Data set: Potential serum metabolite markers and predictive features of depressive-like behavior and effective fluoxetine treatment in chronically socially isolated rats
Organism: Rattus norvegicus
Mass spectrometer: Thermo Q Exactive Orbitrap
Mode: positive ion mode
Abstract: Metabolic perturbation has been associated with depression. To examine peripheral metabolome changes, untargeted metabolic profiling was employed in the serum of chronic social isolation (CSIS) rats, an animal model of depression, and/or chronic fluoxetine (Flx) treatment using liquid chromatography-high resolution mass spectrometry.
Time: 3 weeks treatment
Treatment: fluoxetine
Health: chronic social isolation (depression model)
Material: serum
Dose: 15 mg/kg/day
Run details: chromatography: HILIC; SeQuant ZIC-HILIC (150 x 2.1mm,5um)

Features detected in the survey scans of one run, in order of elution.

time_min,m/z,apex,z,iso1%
15.57,393.297,6.1e4,-,-
15.57,202.107,2.2e4,-,-
15.57,128.062,1.7e4,-,-
15.63,286.175,2.2e5,1,16
15.63,246.144,1.7e5,-,-
15.63,198.123,2.8e4,-,-
15.63,84.061,2.4e4,-,-
15.63,210.057,2.1e4,-,-
15.68,304.161,2.9e5,-,-
15.68,196.181,6.3e4,-,-
15.74,144.982,7.2e5,-,-
15.74,210.121,1.9e5,-,-
15.74,170.128,1.1e5,-,-
15.74,171.113,6.0e4,-,-
15.74,190.131,5.4e4,-,-
15.74,153.102,4.9e4,-,-
15.74,147.983,1.7e4,-,-
15.79,183.965,3.9e4,-,-
15.79,244.023,2.7e4,-,-
15.85,203.139,7.6e5,1,10
15.85,205.154,5.9e4,-,-
15.85,299.134,4.9e4,-,-
15.85,140.107,4.3e4,-,-
15.90,192.074,6.0e5,-,-
15.90,109.076,2.2e5,-,-
15.90,171.090,2.0e5,-,-
15.90,204.134,1.8e5,-,-
15.90,205.118,1.5e5,-,-
15.90,214.056,1.3e5,-,-
15.90,126.102,1.1e5,-,-
15.90,164.920,7.0e4,-,-
15.90,272.160,6.3e4,-,-
15.90,171.076,5.9e4,-,-
15.90,142.938,5.3e4,-,-
15.90,227.084,4.5e4,-,-
15.90,122.071,2.2e4,-,-
15.96,276.155,5.4e5,-,-
15.96,74.060,4.3e5,-,-
15.96,208.180,1.4e5,-,-
15.96,119.118,9.8e4,-,-
15.96,211.116,7.6e4,-,-
15.96,144.113,7.2e4,-,-
15.96,362.180,2.7e4,-,-
15.96,162.091,2.2e4,-,-
15.96,388.341,2.0e4,-,-
15.96,75.055,2.0e4,-,-
16.07,60.045,3.0e5,-,-
16.12,156.083,1.1e6,-,-
16.12,156.068,4.0e5,-,-
16.12,156.067,1.9e5,-,-
16.12,139.050,1.5e5,-,-
16.12,224.051,1.3e5,-,-
16.12,365.065,1.2e5,-,-
16.12,157.097,8.8e4,-,-
16.12,333.115,8.3e4,-,-
16.12,120.095,8.3e4,-,-
16.12,139.086,8.0e4,-,-
16.12,81.047,4.9e4,-,-
16.12,154.050,4.5e4,-,-
16.12,178.071,4.2e4,-,-
16.12,216.014,3.8e4,-,-
16.12,294.227,3.7e4,-,-
16.12,298.186,3.5e4,-,-
16.12,182.009,3.4e4,-,-
16.12,191.154,2.7e4,-,-
16.12,106.086,2.6e4,-,-
16.12,202.107,2.6e4,-,-
16.12,164.107,2.4e4,-,-
16.12,189.080,2.4e4,-,-
16.12,128.143,2.3e4,-,-
16.12,92.037,2.2e4,-,-
16.12,152.082,2.2e4,-,-
16.12,105.074,2.2e4,-,-
16.18,164.084,1.3e6,-,-
16.18,84.057,6.2e5,-,-
16.18,187.069,5.7e5,-,-
16.18,311.145,5.7e5,-,-
16.18,164.091,5.5e5,1,20
16.18,111.068,3.8e5,-,-
16.18,111.055,3.7e5,-,-
16.18,117.076,3.1e5,-,-
16.18,112.087,2.5e5,-,-
16.18,333.127,2.5e5,-,-
16.18,82.052,2.2e5,-,-
16.18,218.149,1.5e5,-,-
16.18,138.066,1.5e5,-,-
16.18,256.001,1.4e5,-,-
16.18,320.156,1.3e5,-,-
16.18,117.082,1.3e5,-,-
16.18,167.092,1.3e5,-,-
16.18,160.097,1.3e5,-,-
16.18,256.299,1.1e5,-,-
16.18,342.138,1.0e5,-,-
16.18,107.060,7.6e4,-,-
16.18,134.071,6.9e4,-,-
16.18,355.109,6.9e4,-,-
16.18,251.185,5.2e4,-,-
16.18,238.111,5.1e4,-,-
16.18,194.032,4.9e4,-,-
16.18,270.016,3.6e4,-,-
16.18,265.012,3.1e4,-,-
16.18,180.102,3.0e4,-,-
16.18,134.063,2.8e4,-,-
16.18,179.055,2.8e4,-,-
16.18,344.227,1.8e4,-,-
16.23,61.040,7.5e5,-,-
16.23,130.159,6.9e5,-,-
16.23,123.055,5.9e5,-,-
16.23,141.113,3.8e5,-,-
16.23,60.045,3.1e5,-,-
16.23,61.029,1.6e5,-,-
16.23,172.152,5.0e4,-,-
16.23,239.148,4.9e4,-,-
16.23,387.046,4.0e4,-,-
16.23,136.087,3.9e4,-,-
16.23,148.097,3.9e4,-,-
16.23,215.125,3.7e4,-,-
16.23,230.211,3.2e4,-,-
16.23,86.023,3.1e4,-,-
16.23,564.097,3.0e4,-,-
16.23,165.010,2.9e4,-,-
16.23,116.080,2.8e4,-,-
16.23,256.175,2.4e4,-,-
16.23,99.092,2.3e4,-,-
16.23,112.039,2.2e4,-,-
16.23,244.238,2.0e4,-,-
16.23,121.084,1.9e4,-,-
16.23,121.065,1.8e4,-,-
16.29,88.076,1.1e6,-,-
16.29,90.091,6.3e5,-,-
16.29,200.040,5.4e5,1,8
16.29,60.056,3.7e5,-,-
16.29,377.091,7.9e4,-,-
16.29,75.056,1.9e4,-,-
16.29,115.095,1.9e4,-,-
16.29,238.083,1.8e4,-,-
16.35,70.065,2.4e5,-,-
16.35,260.171,4.4e4,-,-
16.35,83.080,4.1e4,-,-
16.40,219.082,2.0e5,-,-
16.40,116.107,1.1e5,-,-
16.40,253.129,4.0e4,-,-
16.40,98.096,3.3e4,-,-
16.40,213.159,2.8e4,-,-
16.46,130.122,1.7e5,-,-
16.46,275.043,8.5e4,-,-
16.46,180.074,5.6e4,-,-
16.46,238.089,3.8e4,-,-
16.46,146.060,3.2e4,-,-
16.46,195.993,2.3e4,-,-
16.46,96.057,2.2e4,-,-
16.46,105.070,1.8e4,-,-
16.51,523.341,5.6e5,-,-
16.51,184.124,5.6e5,-,-
16.51,70.065,5.2e5,-,-
16.51,359.238,3.2e5,-,-
16.51,371.211,2.8e5,1,13
16.51,157.108,2.3e5,-,-
16.51,131.129,1.9e5,-,-
16.51,122.084,1.4e5,-,-
16.51,112.087,1.3e5,-,-
16.51,179.090,1.3e5,-,-
16.51,184.129,1.2e5,-,-
16.51,167.104,1.2e5,-,-
16.51,207.109,1.1e5,-,-
16.51,857.125,7.9e4,-,-
16.51,292.197,7.8e4,-,-
16.51,545.323,7.4e4,-,-
16.51,403.149,6.5e4,-,-
16.51,857.171,4.6e4,-,-
16.51,213.074,4.0e4,-,-
16.51,196.126,3.7e4,-,-
16.51,140.082,3.0e4,-,-
16.51,75.076,2.8e4,-,-
16.51,152.026,2.5e4,-,-
16.57,252.134,1.7e5,-,-
16.57,198.097,4.4e4,-,-
16.57,174.112,3.1e4,-,-
16.57,122.060,2.4e4,-,-
16.57,760.578,2.2e4,-,-
16.62,104.107,1.3e6,-,-
16.62,126.102,9.6e5,-,-
16.62,153.066,8.3e5,1,8
16.62,171.090,4.3e5,-,-
16.62,114.066,4.1e5,-,-
16.62,109.076,3.9e5,-,-
16.62,204.134,3.5e5,-,-
16.62,124.087,2.5e5,-,-
16.62,274.187,1.0e5,-,-
16.62,91.095,4.5e4,-,-
16.62,146.117,3.7e4,-,-
16.62,156.102,3.2e4,-,-
16.62,83.043,3.0e4,-,-
16.62,226.164,2.8e4,-,-
16.62,139.123,2.5e4,-,-
16.62,89.059,2.2e4,-,-
16.68,61.040,6.7e5,-,-
16.68,125.071,2.5e5,-,-
16.68,68.050,3.1e4,-,-
16.73,84.081,1.3e6,-,-
